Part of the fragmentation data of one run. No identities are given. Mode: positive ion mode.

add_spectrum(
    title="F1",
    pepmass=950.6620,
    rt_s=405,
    masses=np.array([89.0603,133.0861,177.1122,255.2330,256.2370,934.6365,947.6389,950.6671]),
    heights=np.array([5,9,6,100,14,2,2,39])
)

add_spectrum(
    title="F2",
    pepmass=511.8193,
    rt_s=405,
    masses=np.array([89.0599,133.0848,144.0781,177.1133,188.1047,211.2090,227.2010,228.2045,232.1363,255.2327,256.2352,257.2382,293.7103,465.3419,466.3449,500.3263,500.8265,508.8527,509.2960,509.3446,511.8197]),
    heights=np.array([9,5,3,5,3,5,100,16,2,63,13,3,2,3,2,2,4,2,2,3,53])
)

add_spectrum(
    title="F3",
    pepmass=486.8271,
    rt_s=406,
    masses=np.array([89.0606,133.0856,144.0778,177.1122,188.1064,211.2062,254.1488,255.2323,256.2364,373.2190,373.7161,413.2502,478.3188,485.2745,486.8268]),
    heights=np.array([11,6,2,4,3,6,2,100,18,3,2,2,4,14,3])
)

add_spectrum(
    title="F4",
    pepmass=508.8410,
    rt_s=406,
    masses=np.array([89.0606,124.1218,133.0864,177.1121,188.1055,210.1180,211.2045,227.2007,228.2025,232.1290,255.2328,256.2374,257.2361,276.1585,315.2195,500.3277,500.8319,501.3246,506.3096,507.2970,508.8386]),
    heights=np.array([5,2,10,7,3,2,3,100,15,6,83,14,3,2,3,3,3,2,3,6,5])
)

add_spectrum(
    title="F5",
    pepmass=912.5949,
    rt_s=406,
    masses=np.array([89.0608,133.0845,255.2304,256.2357,257.2388,683.3867,908.6427,909.4510,909.5735,909.6447,910.4489,912.5955]),
    heights=np.array([2,1,8,5,3,1,6,3,1,3,1,100])
)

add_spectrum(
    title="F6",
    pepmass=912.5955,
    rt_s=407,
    masses=np.array([133.0858,255.2326,256.2360,257.2394,683.3824,908.6401,909.4391,909.6371,910.4557,912.5950]),
    heights=np.array([2,9,5,2,2,7,2,2,2,100])
)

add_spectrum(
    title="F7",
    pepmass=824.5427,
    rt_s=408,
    masses=np.array([255.2332,256.2348,257.2376,595.3318,820.5872,821.5969,824.5433]),
    heights=np.array([4,4,1,2,3,2,100])
)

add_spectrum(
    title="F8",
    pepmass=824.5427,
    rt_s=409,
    masses=np.array([255.2328,256.2364,257.2395,595.3317,820.5907,821.5892,824.5429]),
    heights=np.array([4,4,1,2,4,2,100])
)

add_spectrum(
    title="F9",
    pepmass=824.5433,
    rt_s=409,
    masses=np.array([255.2325,256.2350,257.2370,595.3314,820.5906,821.6000,824.5435]),
    heights=np.array([5,3,1,2,4,2,100])
)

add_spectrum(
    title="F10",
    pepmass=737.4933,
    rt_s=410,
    masses=np.array([735.4871,737.4935]),
    heights=np.array([100,11])
)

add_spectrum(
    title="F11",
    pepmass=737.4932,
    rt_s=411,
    masses=np.array([735.4874,737.4940]),
    heights=np.array([100,10])
)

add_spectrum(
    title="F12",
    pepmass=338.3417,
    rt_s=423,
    masses=np.array([107.0882,113.0985,198.1799,254.1395,296.3319,303.3027,338.3374]),
    heights=np.array([27,35,35,34,34,26,100])
)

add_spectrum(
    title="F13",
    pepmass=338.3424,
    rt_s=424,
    masses=np.array([107.0884,165.1194,214.8658,284.2022,303.3085,319.2573,322.3190,336.2432,336.3369]),
    heights=np.array([92,96,79,96,100,96,71,71,100])
)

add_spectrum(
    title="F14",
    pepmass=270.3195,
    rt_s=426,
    masses=np.array([97.1009,151.1109,164.9333,215.1259,234.2254]),
    heights=np.array([100,91,75,50,78])
)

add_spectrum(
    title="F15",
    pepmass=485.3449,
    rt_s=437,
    masses=np.array([89.0595,121.0622,133.0859,177.1104,203.1780,219.1743,221.1438,229.2213,260.9948,273.2599,275.2057,286.0178,347.2443,365.3052,370.7213,422.2238,427.2110,482.4053,483.3356,483.4008,483.8145,485.3491]),
    heights=np.array([4,4,5,5,8,8,5,7,7,5,10,7,6,6,9,5,7,5,12,15,5,100])
)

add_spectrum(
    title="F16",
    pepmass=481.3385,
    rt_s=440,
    masses=np.array([89.0601,90.0630,111.1181,115.0761,124.0760,131.0683,133.0871,137.1278,139.9800,177.1105,221.1356,239.2388,265.1559,283.1767,283.2050,283.2630,284.2704,285.2681,392.7476,479.3324]),
    heights=np.array([34,5,2,2,2,6,25,2,2,21,8,9,2,4,3,100,21,3,2,26])
)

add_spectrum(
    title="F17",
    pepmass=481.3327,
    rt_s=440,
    masses=np.array([80.0561,87.0456,89.0599,124.0807,131.0720,133.0871,177.1133,199.1276,221.1378,239.2387,283.2640,284.2656,470.3098,479.3347]),
    heights=np.array([2,5,17,2,2,21,12,2,4,2,100,17,3,5])
)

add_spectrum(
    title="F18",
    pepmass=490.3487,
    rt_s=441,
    masses=np.array([85.1001,89.0600,117.0928,131.0688,133.0861,166.0852,171.1392,239.2390,255.2329,283.2635,284.2678,285.2748,377.2131,488.2962,488.7929]),
    heights=np.array([3,8,2,2,4,3,9,6,3,100,20,3,4,14,8])
)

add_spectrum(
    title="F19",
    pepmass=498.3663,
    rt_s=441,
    masses=np.array([89.0598,133.0867,144.0777,166.0899,177.1148,188.1027,221.1392,232.1331,239.2367,283.2638,284.2675,285.2656,489.8553,492.3273,492.8282]),
    heights=np.array([8,8,2,3,3,4,3,3,7,100,9,3,3,5,3])
)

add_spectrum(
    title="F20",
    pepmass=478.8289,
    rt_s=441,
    masses=np.array([89.0601,131.0715,133.0869,177.1132,188.1051,239.2406,283.2636,284.2677,309.1904,470.3221]),
    heights=np.array([10,2,7,6,3,9,100,13,2,4])
)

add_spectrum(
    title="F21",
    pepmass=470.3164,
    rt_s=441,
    masses=np.array([81.0711,85.1020,89.0582,95.0886,97.1067,109.1011,123.1167,133.0854,177.1074,188.1004,210.1155,231.2140,239.2337,283.2632,284.2671,285.2838,286.2691,289.1600,333.1959,438.8993,467.3920,470.3120]),
    heights=np.array([6,6,5,9,4,4,5,5,4,3,2,3,6,100,29,3,3,3,3,4,3,7])
)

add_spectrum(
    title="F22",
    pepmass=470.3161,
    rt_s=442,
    masses=np.array([81.0712,83.0853,85.1025,87.0437,89.0608,107.0694,109.0998,133.0869,166.0900,177.1094,184.9619,197.1599,239.2366,283.2273,283.2631,284.2678,333.1876,351.1964,422.2595,467.2919,470.3138]),
    heights=np.array([2,3,5,3,10,2,3,8,3,3,2,2,12,3,100,25,2,7,3,3,11])
)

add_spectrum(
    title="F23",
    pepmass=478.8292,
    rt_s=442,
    masses=np.array([89.0599,95.0864,133.0856,177.1129,188.1068,210.1147,239.2361,265.1719,283.2646,284.2660,285.2708,351.2012,351.6957,470.3113,478.8276]),
    heights=np.array([8,5,17,6,2,2,9,3,100,23,2,3,2,5,3])
)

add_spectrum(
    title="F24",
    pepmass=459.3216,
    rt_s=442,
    masses=np.array([83.0864,89.0609,96.0902,109.1017,133.0868,155.0988,175.0962,177.1131,239.2402,265.1618,283.2127,283.2632,284.2670,285.2710,457.3484]),
    heights=np.array([3,21,2,2,31,2,3,12,6,2,2,100,23,2,5])
)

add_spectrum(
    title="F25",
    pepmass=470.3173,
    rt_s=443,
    masses=np.array([81.0709,83.0896,85.1015,89.0606,90.0633,95.0853,105.0704,133.0852,135.1167,144.0762,166.0832,177.1139,221.1491,239.2385,283.2085,283.2642,284.2651,291.1759,306.1729,351.6968,455.2944,470.3234]),
    heights=np.array([5,4,5,8,3,3,2,15,2,4,3,4,3,9,4,100,25,3,3,3,3,6])
)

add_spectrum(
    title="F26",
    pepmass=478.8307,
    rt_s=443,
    masses=np.array([83.0853,89.0605,95.0870,102.0676,133.0844,137.1311,155.1023,177.1141,178.1156,199.1723,239.2383,255.2316,283.1707,283.2635,284.2669,285.2705,299.7237]),
    heights=np.array([4,9,3,4,14,3,4,4,2,5,10,5,3,100,15,2,3])
)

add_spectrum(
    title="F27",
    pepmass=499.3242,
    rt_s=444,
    masses=np.array([81.0687,85.0670,89.0599,123.1187,144.0628,152.0593,199.1714,200.1780,239.2281,240.2435,283.2627,284.2707,310.3318,329.2355,373.2106,441.3218,451.2161,481.2534,483.2632,496.3081,497.3204,499.3251]),
    heights=np.array([2,3,5,3,2,3,3,3,2,2,50,10,2,2,2,2,2,2,2,5,3,100])
)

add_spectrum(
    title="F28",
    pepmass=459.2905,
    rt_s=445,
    masses=np.array([80.0567,87.0462,89.0602,90.0640,95.0869,107.0695,133.0858,151.1492,168.0774,171.1364,177.1176,199.1702,221.1451,239.2442,243.1315,283.2631,284.2648,365.1492,456.2778,457.2609,457.3536,459.2946]),
    heights=np.array([4,4,21,4,4,4,18,4,4,4,10,5,5,6,5,100,23,5,5,5,9,96])
)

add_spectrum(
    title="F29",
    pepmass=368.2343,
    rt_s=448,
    masses=np.array([127.1143,140.0562,152.0574,185.1392,207.0578,227.1052,231.1749,249.1164,251.0852,277.0995,283.2094,283.2602,299.2357,346.7378,347.2172,366.3279,368.2331]),
    heights=np.array([8,7,8,5,7,7,6,10,4,10,4,14,9,13,10,8,100])
)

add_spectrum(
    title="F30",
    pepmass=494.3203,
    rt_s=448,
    masses=np.array([89.0614,98.0478,110.1110,121.0861,125.0857,133.0872,137.1299,155.1019,177.1125,183.1650,191.0796,247.1591,255.2314,263.2412,283.2624,284.2700,309.2792,310.2843,311.2907,413.0513,468.9821,494.3167]),
    heights=np.array([23,7,5,7,5,28,6,6,12,5,5,6,11,5,100,36,59,8,7,5,7,29])
)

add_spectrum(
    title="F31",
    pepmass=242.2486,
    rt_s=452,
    masses=np.array([241.1498,241.4553,242.2479,242.2850,242.5559]),
    heights=np.array([3,2,47,100,2])
)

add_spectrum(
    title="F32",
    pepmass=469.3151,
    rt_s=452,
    masses=np.array([85.0670,97.1051,102.0700,111.1168,115.0787,132.0777,165.1691,189.1148,204.1036,211.1717,222.0338,265.2600,283.2677,303.1362,397.3594,410.2941,448.8355,449.2247,450.3444,453.3183,466.5468,469.3167]),
    heights=np.array([2,1,3,1,2,2,2,2,1,2,4,1,2,1,2,2,2,2,1,2,3,100])
)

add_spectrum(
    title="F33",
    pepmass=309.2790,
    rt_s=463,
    masses=np.array([81.0714,98.1067,107.0847,109.1006,111.1187,113.0603,121.0992,163.0714,186.8773,193.9108,200.8650,215.0543,239.1986,269.2844,270.2730,272.8812,278.2424,307.3153,309.2813]),
    heights=np.array([6,7,6,8,6,6,6,8,4,6,4,5,9,4,11,8,8,5,100])
)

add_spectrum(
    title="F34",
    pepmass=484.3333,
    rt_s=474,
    masses=np.array([89.0584,97.0991,133.0867,171.1136,171.1379,172.9584,177.1154,188.1074,206.1180,210.1150,227.2009,228.2330,230.2174,267.2675,300.2608,311.2938,312.2965,313.2993,434.2091,481.3563,482.3736,482.4023]),
    heights=np.array([6,5,13,4,13,5,7,6,4,5,13,4,4,8,4,100,29,5,4,12,4,4])
)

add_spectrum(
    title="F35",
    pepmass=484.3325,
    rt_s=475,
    masses=np.array([83.0860,89.0611,90.0615,95.0885,97.1022,133.0860,144.0772,171.0634,177.1649,188.1092,199.2027,221.1379,254.1375,267.2701,311.2933,312.2974,313.3061,331.1769,343.2521,370.3169,481.3459,482.4102]),
    heights=np.array([4,19,3,3,4,13,6,2,2,2,2,3,3,4,100,29,4,2,3,2,3,6])
)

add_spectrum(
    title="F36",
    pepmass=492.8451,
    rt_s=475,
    masses=np.array([81.0718,85.1010,87.0451,89.0605,111.1184,133.0874,134.0882,166.0952,171.1384,177.1146,178.1185,221.1383,227.1949,267.2686,311.2945,312.2984,313.2989,485.3262]),
    heights=np.array([2,3,7,22,2,14,2,3,4,14,3,7,3,5,100,22,4,3])
)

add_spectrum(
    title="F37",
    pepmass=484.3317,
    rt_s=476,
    masses=np.array([81.0699,89.0599,91.0766,95.0867,99.1174,109.1013,133.0834,177.1127,206.1157,210.1190,267.2690,268.2707,311.2944,312.2988,313.3028,377.2130]),
    heights=np.array([2,15,2,3,3,3,4,4,3,3,7,2,100,21,3,2])
)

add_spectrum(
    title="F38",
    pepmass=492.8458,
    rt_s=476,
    masses=np.array([80.0549,89.0599,95.0873,109.1015,123.1220,133.0851,155.0976,161.0664,177.1105,188.1065,221.1402,227.2030,265.1695,311.2952,312.2987,313.2973,453.3004,484.3291,484.8257]),
    heights=np.array([3,22,3,3,4,7,3,3,3,3,6,4,3,100,22,3,2,3,3])
)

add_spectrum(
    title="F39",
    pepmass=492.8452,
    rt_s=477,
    masses=np.array([80.0587,84.9389,85.1011,89.0606,95.0861,131.0665,133.0857,155.1046,173.1490,174.0722,175.0969,177.1156,188.0952,199.0957,221.1358,256.2364,283.1815,311.2929,312.2997,337.0709,484.8315,485.8166]),
    heights=np.array([5,3,2,10,3,9,21,3,2,3,3,9,3,3,4,3,2,100,27,3,3,2])
)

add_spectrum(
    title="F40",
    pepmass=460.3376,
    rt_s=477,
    masses=np.array([89.0581,97.0993,109.1074,113.1393,133.0928,144.0748,163.0862,171.1370,171.1753,183.1757,207.1316,227.1947,265.1627,267.2689,289.0964,309.2721,311.2959,312.3000,329.6933,334.1975,339.2158,458.2729]),
    heights=np.array([6,9,5,4,12,8,4,7,5,4,4,4,4,5,4,4,100,21,4,5,4,4])
)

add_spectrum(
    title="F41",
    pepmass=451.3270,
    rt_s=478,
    masses=np.array([83.0870,85.1019,87.0451,89.0608,102.0694,123.1170,130.0476,131.0698,133.0882,155.1008,168.1140,171.1438,177.1127,183.1765,227.2003,267.2644,283.1765,311.2950,312.2988,313.2991,329.1341,440.8002]),
    heights=np.array([5,3,3,23,2,3,2,3,26,3,2,3,19,4,9,6,2,100,30,2,2,2])
)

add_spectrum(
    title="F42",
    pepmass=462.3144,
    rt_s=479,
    masses=np.array([81.0711,89.0572,97.1050,116.9960,131.0662,139.0783,165.0893,166.0905,166.1657,167.1831,188.1036,210.1171,221.1391,269.2849,283.2612,284.2716,289.1398,297.0873,311.2939,312.2963,366.1809,438.2101]),
    heights=np.array([19,7,5,6,7,7,7,12,5,5,5,7,11,6,55,12,7,7,100,11,7,8])
)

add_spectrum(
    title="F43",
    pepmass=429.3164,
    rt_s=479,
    masses=np.array([86.1054,87.0459,89.0613,90.0633,95.0868,107.0714,109.1042,123.1152,124.0869,133.0869,134.0819,151.1515,163.0951,171.1378,177.1076,221.1414,227.2077,311.2940,312.2953,313.3010,426.7774,427.2935]),
    heights=np.array([4,13,15,8,4,4,5,5,6,28,4,4,4,6,19,9,5,100,11,10,13,10])
)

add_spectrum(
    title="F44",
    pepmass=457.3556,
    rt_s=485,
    masses=np.array([121.1019,129.0401,144.1013,183.1761,283.2599,311.2949,312.2979,349.9675,391.3128,411.2705,420.1550,443.3394,454.3291,455.3270,457.3571]),
    heights=np.array([6,9,12,11,6,45,21,6,9,7,7,9,9,10,100])
)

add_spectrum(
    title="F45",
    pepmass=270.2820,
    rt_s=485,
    masses=np.array([97.1017,155.0626,201.1158,204.0919,253.0680,260.0915,270.2805]),
    heights=np.array([8,6,10,5,10,5,100])
)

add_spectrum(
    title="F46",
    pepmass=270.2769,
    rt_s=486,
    masses=np.array([186.0168,235.1828,270.2798]),
    heights=np.array([4,3,100])
)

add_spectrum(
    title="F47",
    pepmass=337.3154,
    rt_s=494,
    masses=np.array([83.0854,89.0616,109.0979,157.1183,178.8516,198.1891,207.2111,268.2938,295.1597,298.2579,298.3080,299.3216,316.3165,335.2416]),
    heights=np.array([8,11,7,6,8,11,7,6,11,5,100,6,6,6])
)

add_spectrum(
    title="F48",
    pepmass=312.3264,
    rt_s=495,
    masses=np.array([182.0900,191.0964,244.8702,247.2446,270.2893,271.2929,272.0971,275.0892,275.2772,293.2008,312.3295]),
    heights=np.array([6,5,7,4,15,8,7,5,6,5,100])
)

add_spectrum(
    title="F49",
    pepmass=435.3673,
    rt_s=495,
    masses=np.array([98.9841,108.0438,116.9931,158.0717,187.0565,197.0116,199.1740,227.2046,241.1555,267.1788,268.0948,283.2751,311.2430,311.2946,312.3043,313.3036,326.8024,401.3351,417.3453,433.3051]),
    heights=np.array([100,4,17,6,7,8,3,5,4,6,3,4,3,50,17,5,5,4,5,19])
)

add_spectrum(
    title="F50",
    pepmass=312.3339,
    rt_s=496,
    masses=np.array([117.0764,149.1322,153.1654,166.1092,228.1061,258.8663,268.2975,270.2838,271.2478,293.2268,299.0841,310.1756,310.3174]),
    heights=np.array([29,34,27,32,24,35,27,100,33,23,29,37,46])
)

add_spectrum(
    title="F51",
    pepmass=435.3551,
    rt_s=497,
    masses=np.array([98.9842,116.9858,165.1619,184.0047,194.9966,197.0094,198.9883,213.0061,234.0037,267.1767,268.0893,283.1124,311.2971,312.2986,378.1923,394.2417,417.3654,418.3442,419.2991,433.1239,433.2950,433.8091]),
    heights=np.array([100,3,4,6,6,5,6,4,7,4,5,6,9,5,4,4,6,4,6,4,8,5])
)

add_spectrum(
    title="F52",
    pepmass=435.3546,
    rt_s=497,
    masses=np.array([98.9840,111.1141,144.0803,162.0578,164.9838,168.1025,178.9967,191.9058,197.0114,211.9877,227.1864,232.9941,255.2255,267.1748,281.1078,311.2906,311.3152,317.3226,349.2050,421.1816,433.1990,433.2970]),
    heights=np.array([100,3,5,5,5,3,3,3,9,5,4,4,4,6,3,4,4,4,5,3,5,19])
)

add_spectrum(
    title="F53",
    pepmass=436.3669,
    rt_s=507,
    masses=np.array([87.0455,98.9839,99.0345,116.9919,133.0861,178.9987,191.9026,198.9942,199.1707,211.1503,211.8575,213.0187,214.9835,230.9962,255.2336,297.2797,333.2635,376.1682,402.2548,434.1497,434.3071]),
    heights=np.array([4,100,8,11,3,5,5,4,4,4,3,6,5,5,4,6,4,5,4,6,9])
)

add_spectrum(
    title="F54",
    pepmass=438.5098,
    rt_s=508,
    masses=np.array([85.1014,98.9833,100.9917,156.1418,233.1710,240.8781,242.2876,242.9883,249.1032,257.2360,271.8119,277.1091,317.9745,347.3766,367.9745,422.4375,436.3142,438.5077]),
    heights=np.array([7,40,9,7,9,5,6,6,6,10,7,7,7,11,7,6,11,100])
)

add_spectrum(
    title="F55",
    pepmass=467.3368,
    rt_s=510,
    masses=np.array([89.0590,95.0867,151.9991,154.0878,155.0533,169.1040,195.1265,243.1960,278.1527,299.1403,340.3458,383.0916,384.7419,446.3759,451.4313,464.5170]),
    heights=np.array([62,64,88,95,64,60,52,62,40,45,100,45,67,69,40,50])
)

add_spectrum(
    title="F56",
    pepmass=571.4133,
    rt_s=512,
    masses=np.array([81.0327,94.0698,101.0909,115.1137,117.0905,173.1554,185.1339,214.1568,228.0206,229.1521,233.1804,291.2137,347.2765,429.2992,431.3018,442.7507,463.3683,527.3556,541.4175,561.3781,569.4023,571.4189]),
    heights=np.array([11,3,6,5,8,16,8,9,3,3,3,4,3,4,4,3,3,4,3,3,100,15])
)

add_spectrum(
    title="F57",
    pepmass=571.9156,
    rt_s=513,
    masses=np.array([115.1135,117.0899,132.0807,159.1389,165.0906,173.1536,179.1108,185.1311,195.1529,214.1535,222.1007,227.2032,243.1753,271.2486,284.2970,290.2445,348.3045,350.1698,429.2724,524.3969,569.4037,570.4094]),
    heights=np.array([23,6,6,9,8,21,8,22,6,7,6,19,6,6,7,6,7,6,7,6,100,31])
)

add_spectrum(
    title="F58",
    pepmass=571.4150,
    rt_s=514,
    masses=np.array([81.0288,87.0452,115.1110,117.0909,137.1298,173.1552,183.2095,185.1309,214.1589,221.9875,227.1988,228.2070,251.2020,272.1801,272.6993,282.2809,365.2872,375.2795,476.3638,569.4041,569.5721,571.4188]),
    heights=np.array([14,30,14,21,11,26,17,10,23,11,39,15,10,10,11,16,14,11,10,100,10,57])
)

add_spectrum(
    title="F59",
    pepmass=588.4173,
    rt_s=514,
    masses=np.array([97.0910,117.0910,131.0647,171.1378,175.1295,182.1430,184.1784,213.1083,214.1631,227.1996,228.2051,255.2323,309.2659,311.1476,311.3022,334.2431,407.3231,447.7614,525.4222,558.0281,585.4332,586.4370]),
    heights=np.array([7,10,8,12,11,7,6,6,7,100,20,8,6,7,7,13,7,7,10,16,58,48])
)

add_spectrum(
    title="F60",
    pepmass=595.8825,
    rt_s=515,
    masses=np.array([87.0436,88.0460,117.0932,123.1192,127.1509,133.0828,157.1205,163.1085,175.1335,177.1062,191.0662,227.2021,228.2001,310.3165,311.3033,314.3398,357.2251,447.3222,517.3467,593.2485,593.5912,593.9084]),
    heights=np.array([9,12,7,10,8,6,10,6,7,7,6,100,10,24,18,6,7,7,6,6,20,6])
)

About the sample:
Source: Homo sapiens
Acquired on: maXis impact HD
Study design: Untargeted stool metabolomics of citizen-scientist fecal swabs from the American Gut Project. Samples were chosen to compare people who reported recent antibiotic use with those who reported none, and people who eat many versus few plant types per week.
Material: stool (fecal swab)
Extract: 90% ethanol-water
Method: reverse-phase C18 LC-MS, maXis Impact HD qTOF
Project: American Gut Phase 1 - Metabolomics
Tags: human, stool, fecal, metabolome
